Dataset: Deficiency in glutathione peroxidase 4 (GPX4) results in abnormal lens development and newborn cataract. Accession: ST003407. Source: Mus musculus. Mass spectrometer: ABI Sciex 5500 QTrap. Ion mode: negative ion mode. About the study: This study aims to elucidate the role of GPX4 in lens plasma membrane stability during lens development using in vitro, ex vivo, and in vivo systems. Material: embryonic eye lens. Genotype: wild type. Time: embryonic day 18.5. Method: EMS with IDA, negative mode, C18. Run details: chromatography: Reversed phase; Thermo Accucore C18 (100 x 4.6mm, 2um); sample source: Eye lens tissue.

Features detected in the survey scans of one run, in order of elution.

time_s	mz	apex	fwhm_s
731	331.1	6.0e6	5
735	255.4	1.6e7	4
744	742.6	1.8e7	10
745	743.6	1.8e7	4
748	716.6	1.8e7	9
749	742.6	2.9e7	4
749	239.2	1.2e7	5
752	241.3	1.0e7	6
760	239.2	1.3e7	4
766	726.7	1.2e7	5
773	700.5	1.1e7	6
773	239.2	8.0e6	5
778	744.5	3.6e7	4
787	728.8	1.2e7	5
789	770.6	2.2e7	4
792	771.5	7.0e6	5
795	718.6	5.0e7	4
795	745.6	3.0e7	8
799	744.6	5.6e7	12
800	771.6	1.2e7	4
808	770.5	8.5e6	4
823	719.6	1.4e7	18
823	770.6	7.0e6	6
827	719.5	1.6e7	4
834	719.6	1.6e7	10
837	744.6	3.4e7	10
840	745.5	1.6e7	4
850	718.6	2.7e7	4
851	744.7	1.7e7	4
858	718.6	1.4e7	7
858	772.7	1.0e7	14
867	718.5	7.0e6	5
871	745.5	1.2e7	5
885	239.2	1.3e7	4
886	744.5	8.0e6	5
900	772.6	7.5e6	6
949	239.2	1.1e7	7
958	239.2	8.5e6	7
1012	239.2	8.0e6	7
1017	249.1	7.0e6	2
1026	219.1	9.0e6	9
1029	301.0	3.0e6	8
